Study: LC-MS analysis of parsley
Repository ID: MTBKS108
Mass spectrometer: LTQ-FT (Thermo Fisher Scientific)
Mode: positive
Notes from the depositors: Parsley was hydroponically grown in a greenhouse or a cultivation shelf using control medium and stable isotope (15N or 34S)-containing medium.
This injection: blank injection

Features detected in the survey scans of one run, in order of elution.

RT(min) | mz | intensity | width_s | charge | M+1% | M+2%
97.52 | 1381.2057 | 9.1e3 | 22 | - | - | -
97.55 | 409.2595 | 6.0e3 | 32 | - | - | -
97.55 | 334.8515 | 4.8e3 | 17 | - | - | -
97.59 | 441.9998 | 6.8e3 | 13 | - | - | -
97.62 | 249.2061 | 1.0e4 | 41 | - | - | -
97.62 | 425.3992 | 4.9e3 | 67 | - | - | -
97.62 | 675.4424 | 4.9e3 | 28 | - | - | -
97.66 | 334.8455 | 5.4e3 | 41 | - | - | -
97.70 | 362.3086 | 7.9e3 | 74 | - | - | -
97.70 | 1227.7571 | 4.8e3 | 20 | - | - | -
97.73 | 736.6695 | 1.0e4 | 17 | - | - | -
97.73 | 690.6268 | 9.4e3 | 37 | - | - | -
97.73 | 552.5054 | 9.0e3 | 26 | - | - | -
97.73 | 776.2335 | 7.4e3 | 157 | 1 | 65 | -
97.73 | 442.0038 | 7.3e3 | 28 | - | - | -
97.73 | 849.9956 | 6.9e3 | 52 | - | - | -
97.73 | 381.0417 | 5.0e3 | 15 | - | - | -
97.73 | 502.2781 | 4.8e3 | 28 | - | - | -
97.73 | 789.2831 | 4.7e3 | 24 | - | - | -
97.81 | 328.2748 | 6.7e3 | 26 | - | - | -
97.84 | 552.5184 | 8.2e3 | 24 | - | - | -
97.84 | 266.2327 | 6.1e3 | 39 | - | - | -
97.91 | 381.0341 | 5.4e3 | 35 | - | - | -
97.91 | 356.4532 | 5.2e3 | 46 | - | - | -
97.91 | 1004.5106 | 5.0e3 | 19 | - | - | -
97.95 | 480.4512 | 1.1e4 | 37 | - | - | -
97.95 | 249.2062 | 9.4e3 | 35 | - | - | -
97.95 | 690.6385 | 9.4e3 | 76 | - | - | -
97.95 | 850.0223 | 6.8e3 | 26 | - | - | -
97.95 | 409.2740 | 6.2e3 | 24 | - | - | -
97.95 | 356.4664 | 5.2e3 | 22 | - | - | -
97.95 | 334.8624 | 5.2e3 | 22 | - | - | -
97.95 | 381.0478 | 5.0e3 | 26 | - | - | -
98.02 | 649.9802 | 1.1e4 | 24 | - | - | -
98.02 | 454.2649 | 5.8e3 | 37 | - | - | -
98.06 | 441.1887 | 5.6e3 | 20 | - | - | -
98.09 | 613.8822 | 1.1e4 | 11 | - | - | -
98.09 | 1381.1814 | 9.7e3 | 30 | - | - | -
98.09 | 1227.7279 | 6.2e3 | 28 | - | - | -
98.13 | 442.0085 | 5.2e3 | 43 | - | - | -
98.17 | 690.6152 | 9.3e3 | 35 | - | - | -
98.17 | 480.4356 | 8.5e3 | 22 | - | - | -
98.17 | 849.9810 | 7.4e3 | 30 | - | - | -
98.17 | 354.3188 | 6.7e3 | 124 | - | - | -
98.17 | 920.8108 | 5.2e3 | 30 | - | - | -
98.17 | 409.2669 | 5.2e3 | 26 | - | - | -
98.17 | 406.2437 | 4.7e3 | 69 | - | - | -
98.20 | 328.2750 | 6.6e3 | 28 | - | - | -
98.24 | 526.2006 | 1.1e4 | 26 | - | - | -
98.24 | 1381.2392 | 9.5e3 | 26 | - | - | -
98.24 | 552.5135 | 8.9e3 | 37 | - | - | -
98.24 | 442.0155 | 6.7e3 | 17 | - | - | -
98.31 | 850.0099 | 8.1e3 | 28 | - | - | -
98.31 | 1004.5489 | 5.4e3 | 30 | - | - | -
98.38 | 409.2801 | 7.0e3 | 30 | - | - | -
98.38 | 381.0554 | 5.9e3 | 52 | - | - | -
98.42 | 249.2061 | 9.4e3 | 11 | - | - | -
98.42 | 920.8414 | 4.9e3 | 37 | - | - | -
98.42 | 381.0458 | 4.7e3 | 52 | - | - | -
98.45 | 736.7150 | 9.4e3 | 15 | - | - | -
98.53 | 398.2387 | 4.7e3 | 67 | - | - | -
98.56 | 690.6508 | 1.1e4 | 7 | - | - | -
98.56 | 249.2062 | 1.1e4 | 11 | - | - | -
98.56 | 552.5292 | 1.1e4 | 26 | - | - | -
98.56 | 442.0232 | 8.8e3 | 24 | - | - | -
98.67 | 613.9236 | 1.1e4 | 22 | - | - | -
98.67 | 736.7041 | 9.0e3 | 11 | - | - | -
98.67 | 850.0400 | 6.4e3 | 13 | - | - | -
98.67 | 409.2859 | 5.1e3 | 26 | - | - | -
98.67 | 526.2406 | 4.7e3 | 24 | - | - | -
98.75 | 520.2702 | 7.3e3 | 17 | - | - | -
98.75 | 354.3188 | 5.6e3 | 17 | - | - | -
98.75 | 527.1835 | 5.5e3 | 20 | - | - | -
98.75 | 511.2092 | 5.3e3 | 11 | - | - | -
98.78 | 920.8485 | 4.8e3 | 13 | - | - | -
98.78 | 521.2732 | 4.8e3 | 17 | - | - | -
98.78 | 334.8623 | 4.7e3 | 43 | - | - | -
98.82 | 511.2104 | 5.2e3 | 9 | - | - | -
98.85 | 1227.7754 | 5.2e3 | 52 | - | - | -
98.89 | 249.2062 | 1.1e4 | 20 | - | - | -
98.89 | 1381.2227 | 1.0e4 | 37 | - | - | -
98.89 | 835.5444 | 7.4e3 | 91 | - | - | -
98.89 | 649.9962 | 6.9e3 | 13 | - | - | -
98.89 | 480.4373 | 6.3e3 | 20 | - | - | -
98.89 | 408.2232 | 5.8e3 | 93 | - | - | -
98.89 | 368.3161 | 4.9e3 | 33 | - | - | -
98.93 | 442.0114 | 5.7e3 | 31 | - | - | -
98.96 | 354.3188 | 6.1e3 | 76 | - | - | -
99.00 | 526.2254 | 1.0e4 | 11 | - | - | -
99.00 | 581.6179 | 1.0e4 | 9 | - | - | -
99.00 | 1381.2669 | 9.6e3 | 20 | - | - | -
99.00 | 480.4666 | 7.7e3 | 11 | - | - | -
99.00 | 494.2966 | 5.7e3 | 80 | - | - | -
99.00 | 480.4724 | 4.9e3 | 11 | - | - | -
99.04 | 613.9163 | 9.4e3 | 13 | - | - | -
99.04 | 1105.0277 | 7.9e3 | 20 | - | - | -
99.04 | 850.0258 | 7.5e3 | 18 | - | - | -
99.07 | 356.4693 | 4.7e3 | 13 | - | - | -
99.11 | 690.6549 | 9.9e3 | 17 | - | - | -
99.11 | 442.0239 | 8.0e3 | 15 | - | - | -
99.11 | 1004.5665 | 6.7e3 | 20 | - | - | -
99.11 | 502.2944 | 6.7e3 | 31 | - | - | -
99.18 | 526.2302 | 1.1e4 | 15 | - | - | -
99.22 | 613.9262 | 1.1e4 | 22 | - | - | -
99.22 | 480.4652 | 1.1e4 | 9 | - | - | -
99.22 | 334.8698 | 5.1e3 | 59 | - | - | -
99.22 | 600.4691 | 5.0e3 | 24 | - | - | -
99.22 | 381.0602 | 5.0e3 | 17 | - | - | -
99.25 | 576.3747 | 4.7e3 | 35 | - | - | -
99.36 | 442.0051 | 5.4e3 | 17 | - | - | -
99.51 | 1104.9968 | 8.8e3 | 37 | - | - | -
99.51 | 466.2650 | 8.0e3 | 128 | - | - | -
99.54 | 480.4533 | 9.6e3 | 13 | - | - | -
99.54 | 380.2280 | 6.0e3 | 72 | - | - | -
99.61 | 1381.1969 | 1.1e4 | 41 | - | - | -
99.61 | 552.5072 | 9.9e3 | 26 | - | - | -
99.61 | 789.2909 | 6.0e3 | 24 | - | - | -
99.61 | 334.8568 | 5.4e3 | 35 | - | - | -
99.61 | 920.8326 | 5.3e3 | 35 | - | - | -
99.61 | 699.5970 | 4.8e3 | 35 | - | - | -
99.65 | 690.6383 | 1.1e4 | 30 | - | - | -
99.65 | 736.6796 | 1.1e4 | 28 | - | - | -
99.65 | 552.5167 | 8.9e3 | 28 | - | - | -
99.65 | 1004.5498 | 6.6e3 | 22 | - | - | -
99.65 | 1227.7761 | 6.5e3 | 28 | - | - | -
99.65 | 409.2718 | 6.3e3 | 26 | - | - | -
99.65 | 356.4639 | 4.8e3 | 34 | - | - | -
99.69 | 445.1204 | 9.8e3 | 28 | - | - | -
99.69 | 837.2110 | 5.3e3 | 48 | - | - | -
99.69 | 502.2917 | 5.1e3 | 17 | - | - | -
99.69 | 381.0465 | 5.0e3 | 34 | - | - | -
99.72 | 463.1311 | 8.7e3 | 28 | - | - | -
99.72 | 249.2061 | 8.4e3 | 17 | - | - | -
99.76 | 408.2229 | 5.2e3 | 19 | - | - | -
99.79 | 287.2218 | 5.4e3 | 24 | - | - | -
99.83 | 1227.7306 | 5.5e3 | 15 | - | - | -
99.83 | 674.5945 | 5.1e3 | 74 | - | - | -
99.87 | 849.9866 | 7.7e3 | 15 | - | - | -
99.90 | 690.6176 | 9.7e3 | 30 | - | - | -
99.97 | 642.3700 | 5.4e3 | 11 | - | - | -
100.01 | 528.3016 | 5.8e3 | 35 | - | - | -
100.05 | 1251.1533 | 6.7e3 | 52 | 1 | 85 | -
100.05 | 920.8115 | 5.6e3 | 22 | - | - | -
100.12 | 502.2636 | 1.0e4 | 25 | - | - | -
100.12 | 938.8667 | 8.2e3 | 79 | - | - | -
100.12 | 343.2666 | 8.2e3 | 32 | - | - | -
100.12 | 526.1614 | 7.7e3 | 15 | - | - | -
100.12 | 429.3411 | 5.3e3 | 15 | - | - | -
100.12 | 397.3313 | 5.1e3 | 43 | - | - | -
100.15 | 1129.4140 | 7.9e3 | 23 | - | - | -
100.15 | 672.3810 | 6.8e3 | 17 | - | - | -
100.15 | 460.2910 | 6.7e3 | 32 | - | - | -
100.15 | 448.2588 | 5.9e3 | 39 | - | - | -
100.15 | 526.3230 | 5.7e3 | 24 | - | - | -
100.15 | 472.3634 | 5.3e3 | 28 | - | - | -
100.15 | 851.2514 | 5.0e3 | 13 | - | - | -
100.19 | 381.0284 | 1.0e4 | 19 | - | - | -
100.19 | 789.2554 | 1.0e4 | 15 | - | - | -
100.19 | 776.2334 | 9.0e3 | 58 | - | - | -
100.19 | 424.9925 | 8.0e3 | 15 | - | - | -
100.19 | 534.2915 | 7.7e3 | 68 | - | - | -
100.19 | 640.5597 | 7.6e3 | 34 | - | - | -
100.19 | 957.1217 | 7.5e3 | 34 | - | - | -
100.19 | 611.9514 | 7.0e3 | 25 | - | - | -
100.19 | 643.5710 | 6.3e3 | 24 | - | - | -
100.19 | 483.2570 | 6.2e3 | 36 | - | - | -
100.19 | 516.8483 | 5.9e3 | 15 | - | - | -
100.19 | 440.2497 | 5.3e3 | 19 | - | - | -
100.19 | 394.6367 | 5.3e3 | 24 | - | - | -
100.19 | 468.2444 | 4.8e3 | 13 | - | - | -
100.22 | 784.5767 | 1.1e4 | 17 | - | - | -
100.22 | 502.2707 | 9.7e3 | 21 | - | - | -
100.22 | 356.4525 | 9.5e3 | 23 | - | - | -
100.22 | 789.2670 | 9.2e3 | 19 | - | - | -
100.22 | 315.7163 | 8.8e3 | 32 | - | - | -
100.22 | 394.6446 | 8.8e3 | 19 | - | - | -
100.22 | 558.4373 | 7.5e3 | 21 | - | - | -
100.22 | 602.4272 | 7.4e3 | 23 | - | - | -
100.22 | 536.3070 | 6.5e3 | 19 | - | - | -
100.22 | 372.3295 | 5.8e3 | 32 | - | - | -
100.22 | 518.3326 | 5.4e3 | 21 | - | - | -
100.22 | 584.4530 | 5.3e3 | 17 | - | - | -
100.22 | 666.5850 | 5.0e3 | 51 | - | - | -
100.22 | 604.3696 | 5.0e3 | 21 | - | - | -
100.26 | 334.8482 | 1.1e4 | 19 | - | - | -
100.26 | 404.2283 | 1.0e4 | 52 | - | - | -
100.26 | 1004.5128 | 1.0e4 | 19 | - | - | -
100.26 | 483.7239 | 8.5e3 | 19 | - | - | -
100.26 | 394.2437 | 7.7e3 | 28 | - | - | -
100.26 | 562.3077 | 5.9e3 | 55 | - | - | -
100.26 | 516.3532 | 5.4e3 | 30 | - | - | -
100.29 | 338.3419 | 9.6e3 | 52 | - | - | -
100.29 | 542.4422 | 9.6e3 | 36 | - | - | -
100.29 | 488.3950 | 9.2e3 | 82 | - | - | -
100.29 | 590.3911 | 8.4e3 | 15 | - | - | -
100.29 | 498.4518 | 6.5e3 | 19 | - | - | -
100.29 | 492.3177 | 6.3e3 | 25 | - | - | -
100.29 | 450.2337 | 6.0e3 | 30 | - | - | -
100.29 | 472.2905 | 5.0e3 | 19 | - | - | -
100.29 | 606.3848 | 4.9e3 | 21 | - | - | -
100.33 | 492.2808 | 1.1e4 | 40 | - | - | -
100.33 | 458.3845 | 1.0e4 | 96 | - | - | -
100.33 | 618.4577 | 8.0e3 | 31 | - | - | -
100.33 | 1112.6485 | 7.3e3 | 21 | - | - | -
100.33 | 568.4949 | 7.2e3 | 34 | - | - | -
100.33 | 481.2410 | 6.8e3 | 23 | - | - | -
100.33 | 674.5949 | 6.5e3 | 10 | - | - | -
100.33 | 315.7132 | 6.3e3 | 17 | - | - | -
100.33 | 630.4594 | 6.2e3 | 8 | - | - | -
100.33 | 430.3529 | 5.9e3 | 34 | - | - | -
100.33 | 670.4894 | 5.7e3 | 10 | - | - | -
100.33 | 554.3177 | 5.4e3 | 15 | - | - | -
100.36 | 760.5128 | 1.1e4 | 44 | - | - | -
100.36 | 564.3021 | 9.6e3 | 101 | - | - | -
100.36 | 614.4998 | 8.9e3 | 40 | - | - | -
100.36 | 528.4264 | 8.8e3 | 107 | - | - | -
100.36 | 658.5109 | 8.0e3 | 32 | - | - | -
100.36 | 594.3123 | 7.7e3 | 56 | - | - | -
100.36 | 634.3440 | 7.7e3 | 46 | - | - | -
100.36 | 1094.8595 | 7.6e3 | 21 | - | - | -
100.36 | 424.9966 | 6.6e3 | 27 | - | - | -
100.36 | 762.5272 | 6.5e3 | 10 | - | - | -
100.36 | 490.2652 | 6.4e3 | 34 | - | - | -
100.36 | 658.4539 | 6.3e3 | 21 | - | - | -
100.36 | 376.1969 | 5.9e3 | 25 | - | - | -
100.36 | 660.3813 | 5.7e3 | 11 | - | - | -
100.36 | 516.3898 | 5.6e3 | 19 | - | - | -
100.36 | 618.3488 | 5.0e3 | 30 | - | - | -
100.36 | 618.3337 | 4.7e3 | 30 | - | - | -
100.40 | 409.2596 | 1.1e4 | 19 | - | - | -
100.40 | 576.3753 | 8.6e3 | 25 | - | - | -
100.40 | 390.2124 | 8.6e3 | 63 | - | - | -
100.40 | 556.4216 | 7.3e3 | 10 | - | - | -
100.40 | 385.1835 | 7.1e3 | 29 | - | - | -
100.40 | 488.2864 | 6.6e3 | 25 | - | - | -
100.40 | 480.2447 | 6.6e3 | 36 | - | - | -
100.40 | 426.2886 | 6.2e3 | 19 | - | - | -
100.43 | 638.3389 | 8.1e3 | 65 | - | - | -
100.43 | 480.8129 | 7.4e3 | 21 | - | - | -
100.43 | 594.3487 | 7.1e3 | 36 | - | - | -
100.43 | 581.6097 | 6.4e3 | 19 | - | - | -
100.43 | 954.8617 | 6.2e3 | 23 | - | - | -
100.43 | 758.5701 | 6.1e3 | 42 | - | - | -
100.43 | 574.3961 | 5.1e3 | 19 | - | - | -
100.47 | 414.3581 | 1.0e4 | 31 | - | - | -
100.47 | 836.5585 | 9.5e3 | 52 | - | - | -
100.47 | 390.2489 | 9.1e3 | 52 | - | - | -
100.47 | 412.2543 | 7.4e3 | 34 | - | - | -
100.47 | 604.4798 | 7.1e3 | 21 | - | - | -
100.47 | 670.5257 | 6.8e3 | 33 | - | - | -
100.47 | 614.4272 | 6.6e3 | 23 | - | - | -
100.47 | 632.3505 | 6.6e3 | 17 | - | - | -
100.47 | 648.4685 | 6.5e3 | 15 | - | - | -
100.47 | 960.9600 | 6.2e3 | 19 | - | - | -
100.47 | 614.4848 | 5.6e3 | 19 | - | - | -
100.47 | 328.2747 | 5.6e3 | 19 | - | - | -
100.47 | 496.3113 | 5.2e3 | 13 | - | - | -
100.50 | 522.2915 | 1.1e4 | 36 | - | - | -
100.50 | 424.3636 | 1.0e4 | 10 | - | - | -
100.50 | 409.2682 | 9.8e3 | 27 | - | - | -
100.50 | 362.2175 | 8.9e3 | 40 | - | - | -
100.50 | 406.2075 | 7.5e3 | 44 | - | - | -
100.50 | 552.3017 | 7.5e3 | 27 | - | - | -
100.50 | 328.2848 | 7.3e3 | 76 | - | - | -
100.50 | 562.3583 | 6.0e3 | 19 | - | - | -
100.50 | 700.5723 | 4.9e3 | 23 | - | - | -
100.54 | 789.2805 | 1.1e4 | 33 | - | - | -
100.54 | 920.8253 | 1.1e4 | 53 | - | - | -
100.54 | 582.3487 | 1.1e4 | 27 | - | - | -
100.54 | 391.2786 | 1.0e4 | 35 | - | - | -
100.54 | 518.5885 | 9.6e3 | 40 | - | - | -
100.54 | 1112.6267 | 9.5e3 | 8 | - | - | -
100.54 | 315.7178 | 9.0e3 | 49 | - | - | -
100.54 | 334.8542 | 9.0e3 | 27 | - | - | -
100.54 | 520.2139 | 8.9e3 | 86 | - | - | -
100.54 | 476.3217 | 8.8e3 | 23 | - | - | -
100.54 | 546.4007 | 8.5e3 | 49 | - | - | -
100.54 | 624.3600 | 8.4e3 | 90 | - | - | -
100.54 | 588.4476 | 8.2e3 | 82 | - | - | -
100.54 | 616.3545 | 7.3e3 | 32 | - | - | -
100.54 | 612.3235 | 7.0e3 | 25 | - | - | -
100.54 | 574.3602 | 6.5e3 | 27 | - | - | -
100.54 | 528.3900 | 6.2e3 | 53 | - | - | -
100.54 | 518.2966 | 5.9e3 | 32 | - | - | -
100.54 | 612.4847 | 5.4e3 | 54 | - | - | -
100.57 | 371.3157 | 1.1e4 | 31 | - | - | -
100.57 | 520.2761 | 8.7e3 | 74 | - | - | -
100.57 | 366.2124 | 8.2e3 | 70 | - | - | -
100.57 | 546.3281 | 8.0e3 | 41 | - | - | -
100.57 | 642.3709 | 7.8e3 | 36 | - | - | -
100.57 | 1118.8704 | 7.8e3 | 10 | - | - | -
100.57 | 459.2202 | 7.5e3 | 34 | - | - | -
100.57 | 350.2175 | 6.8e3 | 44 | - | - | -
100.57 | 278.2478 | 6.6e3 | 36 | - | - | -
100.57 | 642.5308 | 6.5e3 | 38 | - | - | -
100.57 | 498.2548 | 5.9e3 | 38 | - | - | -
100.61 | 381.0473 | 1.1e4 | 21 | - | - | -
100.61 | 479.8501 | 9.9e3 | 84 | - | - | -
100.61 | 568.3337 | 9.9e3 | 142 | - | - | -
100.61 | 315.7268 | 9.7e3 | 10 | - | - | -
100.61 | 425.0124 | 9.2e3 | 21 | - | - | -
100.61 | 324.2017 | 9.0e3 | 40 | - | - | -
100.61 | 452.2858 | 8.7e3 | 44 | - | - | -
100.61 | 672.5416 | 8.3e3 | 52 | - | - | -
100.61 | 718.4254 | 7.8e3 | 42 | - | - | -
100.61 | 632.4019 | 7.6e3 | 23 | - | - | -
100.61 | 474.3787 | 7.3e3 | 17 | - | - | -
100.61 | 413.2660 | 7.3e3 | 17 | - | - | -
100.61 | 628.4428 | 7.1e3 | 12 | - | - | -
100.61 | 506.2596 | 6.6e3 | 27 | - | - | -
100.61 | 634.4534 | 5.8e3 | 13 | - | - | -
100.61 | 394.6545 | 5.7e3 | 10 | - | - | -
100.61 | 668.5455 | 5.3e3 | 33 | - | - | -
100.64 | 1129.4096 | 9.6e3 | 92 | - | - | -
100.64 | 1054.3007 | 8.3e3 | 27 | - | - | -
100.64 | 546.3125 | 7.8e3 | 44 | - | - | -
100.64 | 654.3701 | 7.4e3 | 101 | - | - | -
100.64 | 446.3485 | 7.1e3 | 10 | - | - | -
100.64 | 450.2235 | 6.3e3 | 31 | - | - | -
100.64 | 484.4002 | 5.9e3 | 21 | - | - | -
100.64 | 630.1924 | 5.7e3 | 13 | - | - | -
100.68 | 688.5008 | 8.9e3 | 74 | - | - | -
100.68 | 500.3950 | 8.7e3 | 63 | - | - | -
100.68 | 622.3803 | 8.0e3 | 44 | - | - | -
100.68 | 592.3698 | 7.9e3 | 10 | - | - | -
100.68 | 686.5577 | 7.5e3 | 40 | - | - | -
100.68 | 644.5101 | 7.1e3 | 53 | - | - | -
100.68 | 626.3749 | 5.5e3 | 13 | - | - | -
100.71 | 598.5047 | 1.1e4 | 17 | - | - | -
100.71 | 562.3227 | 1.0e4 | 59 | - | - | -
100.71 | 534.3279 | 9.7e3 | 92 | - | - | -
100.71 | 672.3811 | 8.5e3 | 55 | - | - | -
100.71 | 602.4272 | 7.9e3 | 17 | - | - | -
100.71 | 793.4438 | 7.7e3 | 33 | - | - | -
100.71 | 672.5056 | 7.7e3 | 67 | - | - | -
100.71 | 646.4900 | 7.6e3 | 86 | - | - | -
100.71 | 592.3334 | 6.8e3 | 46 | - | - | -
100.71 | 618.4212 | 6.6e3 | 48 | - | - | -
100.71 | 475.3535 | 6.6e3 | 15 | - | - | -
100.71 | 562.5129 | 6.1e3 | 36 | - | - | -
100.71 | 500.3588 | 5.5e3 | 25 | - | - | -
100.71 | 662.4844 | 5.3e3 | 25 | - | - | -
100.71 | 626.4639 | 5.3e3 | 15 | - | - | -
100.75 | 598.3443 | 1.1e4 | 111 | - | - | -
100.75 | 472.4001 | 9.8e3 | 27 | - | - | -
100.75 | 504.2811 | 9.7e3 | 193 | - | - | -
100.75 | 548.3074 | 9.6e3 | 72 | - | - | -
100.75 | 420.2230 | 9.1e3 | 92 | - | - | -
100.75 | 456.2805 | 8.6e3 | 82 | - | - | -
100.75 | 660.3813 | 6.9e3 | 21 | - | - | -
100.75 | 391.2706 | 5.4e3 | 13 | - | - | -
100.78 | 356.4513 | 1.1e4 | 17 | - | - | -
100.78 | 414.2336 | 9.8e3 | 74 | - | - | -
100.78 | 938.8646 | 9.2e3 | 19 | - | - | -
100.78 | 512.2708 | 9.0e3 | 19 | - | - | -
100.78 | 480.7055 | 8.0e3 | 63 | - | - | -
100.78 | 450.2338 | 8.0e3 | 37 | - | - | -
100.78 | 582.3128 | 7.9e3 | 50 | - | - | -
100.78 | 532.4213 | 7.8e3 | 82 | - | - | -
100.78 | 470.3843 | 7.2e3 | 33 | - | - | -
100.78 | 446.2389 | 5.8e3 | 19 | - | - | -
100.82 | 586.4319 | 1.1e4 | 55 | - | - | -
100.82 | 494.2599 | 1.0e4 | 37 | - | - | -
100.82 | 500.2706 | 1.0e4 | 148 | - | - | -
100.82 | 393.2915 | 9.5e3 | 25 | - | - | -
100.82 | 425.0079 | 8.7e3 | 65 | - | - | -
100.82 | 460.2910 | 8.2e3 | 65 | - | - | -
100.82 | 632.4376 | 7.9e3 | 86 | - | - | -
100.82 | 718.5115 | 7.7e3 | 16 | - | - | -
100.82 | 696.3809 | 7.5e3 | 23 | - | - | -
100.82 | 448.2907 | 7.4e3 | 15 | - | - | -
100.82 | 572.4162 | 6.2e3 | 12 | - | - | -
100.85 | 584.3283 | 1.1e4 | 175 | - | - | -
100.85 | 462.2702 | 1.1e4 | 94 | - | - | -
100.85 | 602.4634 | 1.1e4 | 52 | - | - | -
100.85 | 334.8479 | 1.1e4 | 23 | - | - | -
100.85 | 608.3279 | 1.0e4 | 73 | - | - | -
100.85 | 568.4939 | 9.9e3 | 21 | - | - | -
100.85 | 480.8125 | 9.8e3 | 12 | - | - | -
100.85 | 1112.6234 | 9.7e3 | 18 | - | - | -
100.85 | 396.2231 | 9.6e3 | 101 | - | - | -
100.85 | 640.3546 | 9.0e3 | 56 | - | - | -
100.85 | 600.3236 | 8.4e3 | 30 | - | - | -
100.85 | 590.3911 | 8.4e3 | 33 | - | - | -
100.85 | 198.1853 | 7.6e3 | 56 | - | - | -
100.85 | 504.3172 | 7.6e3 | 103 | - | - | -
100.85 | 542.4059 | 7.6e3 | 23 | - | - | -
100.85 | 476.3952 | 7.5e3 | 41 | - | - | -
100.85 | 394.2077 | 7.1e3 | 59 | - | - | -
100.85 | 519.3373 | 7.1e3 | 25 | - | - | -
100.85 | 745.5392 | 6.4e3 | 34 | - | - | -
100.85 | 580.2970 | 6.3e3 | 21 | - | - | -
100.85 | 600.4112 | 6.3e3 | 12 | - | - | -
100.85 | 481.5641 | 6.2e3 | 23 | - | - | -
100.85 | 498.4160 | 6.0e3 | 28 | - | - | -
100.85 | 954.8636 | 5.9e3 | 21 | - | - | -
100.85 | 656.5100 | 5.5e3 | 29 | - | - | -
100.89 | 518.9627 | 1.1e4 | 196 | - | - | -
100.89 | 561.6345 | 9.9e3 | 298 | - | - | -
100.89 | 364.1968 | 9.3e3 | 78 | - | - | -
